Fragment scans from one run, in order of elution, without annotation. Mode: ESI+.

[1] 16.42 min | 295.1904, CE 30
50.043	77
83.632	71
115.323	100
146.449	89
221.769	80

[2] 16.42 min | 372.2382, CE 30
60.404	29
88.112	100
96.155	32
120.970	26
361.696	30
363.526	28

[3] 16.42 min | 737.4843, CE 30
155.986	100
190.910	97

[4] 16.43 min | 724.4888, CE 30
459.238	30
511.245	100
639.053	21

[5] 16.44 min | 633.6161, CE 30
88.112	100
102.129	60
119.710	57

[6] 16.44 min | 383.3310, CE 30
58.960	21
102.127	23
377.240	21
383.328	100

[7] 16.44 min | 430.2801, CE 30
60.355	22
88.112	100
238.583	19

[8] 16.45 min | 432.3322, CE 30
59.060	39
71.016	15
84.962	16
88.112	100

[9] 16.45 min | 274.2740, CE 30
95.966	14
100.133	15
239.129	21
274.274	100

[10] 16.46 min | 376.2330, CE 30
59.060	33
60.081	22
88.112	100
99.044	34

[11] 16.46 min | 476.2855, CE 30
59.060	50
88.112	100
102.128	39
153.942	35
157.957	40
187.801	34

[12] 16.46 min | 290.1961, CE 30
127.076	35
140.024	33
169.086	100
205.990	36

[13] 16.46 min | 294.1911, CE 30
62.684	77
103.524	100
134.168	89
134.181	82
252.808	74

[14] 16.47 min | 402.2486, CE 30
59.263	26
60.237	25
74.097	31
88.112	100
102.128	39
248.519	28

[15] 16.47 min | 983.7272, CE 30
107.132	18
150.925	19
156.042	32
198.053	37
250.255	25
268.263	36
282.075	38
291.293	18
300.082	28
378.719	24
446.688	18
470.234	18
532.871	19
648.632	22
666.640	100

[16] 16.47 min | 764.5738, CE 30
102.127	100
196.216	6
299.675	6
410.684	6
729.803	7
764.576	14

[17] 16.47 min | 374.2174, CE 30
74.097	26
88.112	100
91.295	19
98.732	21
168.594	22
201.346	20
248.616	17

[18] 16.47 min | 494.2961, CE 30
59.060	79
67.009	74
88.112	100
99.044	88
102.127	91
118.989	63

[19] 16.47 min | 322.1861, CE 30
114.454	95
145.123	98
228.302	100

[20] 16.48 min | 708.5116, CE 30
140.898	6
186.192	6
322.123	6
369.882	6
439.210	12
495.266	100
496.277	8
551.329	89
552.333	11
607.390	79
608.398	10
663.455	33
667.423	6

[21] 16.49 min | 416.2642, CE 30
59.060	27
88.112	100
102.127	33
134.094	22

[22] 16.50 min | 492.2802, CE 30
59.060	13
88.112	32
99.044	14
102.128	100

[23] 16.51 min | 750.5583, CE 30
88.112	100
118.124	2
123.139	2
162.185	2
221.846	2
260.822	3
331.651	2

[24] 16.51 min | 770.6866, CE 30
88.112	100
109.101	4
250.254	19
573.755	4
629.594	5

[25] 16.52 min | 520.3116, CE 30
59.060	40
88.112	100
102.128	38
139.075	34
389.355	34

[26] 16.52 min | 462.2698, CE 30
59.060	48
88.112	100
97.064	36
102.128	69
118.849	35
207.906	36

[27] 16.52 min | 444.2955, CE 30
59.060	58
88.112	100
102.128	44
347.253	52

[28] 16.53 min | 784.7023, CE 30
102.127	100
184.074	23
335.203	11
336.141	12
782.294	12

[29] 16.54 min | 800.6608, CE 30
109.102	5
137.962	5
184.073	100
238.252	11
250.253	48
441.452	4
538.472	5
590.584	6
602.586	15
659.603	7
704.774	5

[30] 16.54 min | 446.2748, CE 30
74.097	26
88.112	100
102.128	35
238.902	26
249.030	26

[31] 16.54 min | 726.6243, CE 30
119.518	97
128.139	90
207.731	88
259.573	100
302.450	99
498.524	92

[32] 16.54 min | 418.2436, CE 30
55.006	31
59.060	51
88.112	100
136.140	37
306.337	40

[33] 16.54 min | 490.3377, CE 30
59.061	62
88.112	100
97.065	34
366.365	31

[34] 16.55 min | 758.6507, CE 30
101.439	60
108.839	61
184.074	100
189.704	58
282.761	69
340.292	62

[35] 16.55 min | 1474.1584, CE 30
339.291	55
589.551	27
603.571	100

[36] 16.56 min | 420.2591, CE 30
59.060	100
69.100	57
81.112	45
88.112	50
95.085	44
101.060	53
115.041	50
123.011	58
269.752	47

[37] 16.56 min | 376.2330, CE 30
88.112	100
139.015	62
146.174	55
266.218	50

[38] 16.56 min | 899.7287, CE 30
116.034	69
170.095	27
176.055	100
247.256	35
269.947	33
511.702	30

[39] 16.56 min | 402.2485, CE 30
53.499	37
88.112	100
94.172	42
102.128	57
111.242	34
146.280	37
186.508	38

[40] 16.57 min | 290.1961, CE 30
72.385	23
74.855	22
84.513	23
97.701	26
109.065	21
154.347	22
169.086	100
218.323	25

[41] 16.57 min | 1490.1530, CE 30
211.844	10
222.203	9
339.288	47
369.155	10
599.312	9
619.566	100
1435.111	10

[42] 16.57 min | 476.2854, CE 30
59.060	80
88.112	100
224.935	55
352.761	69

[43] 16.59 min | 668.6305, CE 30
126.618	95
127.917	90
287.822	96
327.114	100

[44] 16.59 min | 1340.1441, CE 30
144.141	36
257.875	41
339.289	100
748.716	38

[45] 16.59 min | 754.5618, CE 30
111.076	21
120.966	82
164.008	100
166.830	19
174.123	19
179.971	20
184.073	36
442.246	22
533.351	22
613.541	34
709.201	22
711.526	96
754.570	56

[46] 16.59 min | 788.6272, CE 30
184.073	100
185.077	10
244.872	3
339.289	7
608.597	3

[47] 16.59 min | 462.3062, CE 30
59.060	48
88.112	100
102.128	59
102.890	28
104.089	29
189.805	29
340.728	28

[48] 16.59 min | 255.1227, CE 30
97.113	82
103.013	82
142.643	100
195.138	97

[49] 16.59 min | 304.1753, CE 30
113.721	100
160.590	81
241.753	90
249.819	87
267.311	82
291.610	78

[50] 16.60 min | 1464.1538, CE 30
180.098	26
339.290	96
340.294	100
341.297	29
358.780	22
392.292	29
393.297	39
497.157	32

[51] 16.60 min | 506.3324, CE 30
63.000	28
88.112	100
122.929	26
349.864	26

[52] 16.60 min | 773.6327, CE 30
113.060	13
141.111	8
184.073	100
632.574	13

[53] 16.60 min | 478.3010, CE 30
59.060	6
88.112	100
101.092	4
145.730	4
166.390	5

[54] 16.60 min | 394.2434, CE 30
88.062	55
195.123	100

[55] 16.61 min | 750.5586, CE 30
80.835	2
88.112	100
98.778	2
103.446	2
125.847	2
167.410	2
178.752	2
246.665	2
717.963	3

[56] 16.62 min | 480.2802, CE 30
54.638	25
56.515	25
59.347	29
60.529	26
88.112	100
361.056	30

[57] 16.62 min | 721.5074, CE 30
135.978	81
309.382	97
359.443	79
459.027	100

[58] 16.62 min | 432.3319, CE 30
59.060	40
88.112	100
102.128	24
305.258	16

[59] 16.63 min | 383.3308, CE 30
88.112	23
102.982	18
272.188	16
338.221	17
383.328	100

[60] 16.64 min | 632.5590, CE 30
76.054	7
85.925	7
88.112	14
129.859	7
222.231	7
384.863	7
541.279	10
632.558	100

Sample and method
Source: Caenorhabditis elegans
MS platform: Thermo Orbitrap ID-X Tribrid
Material: whole worms (day 1 adults)
Method: positive mode lipidomics, C18
Medium: NGM plates with OP50, 51 mM NaCl
Genotype: osm-8(dr170) mutant
Time: day 1 adult
Sample: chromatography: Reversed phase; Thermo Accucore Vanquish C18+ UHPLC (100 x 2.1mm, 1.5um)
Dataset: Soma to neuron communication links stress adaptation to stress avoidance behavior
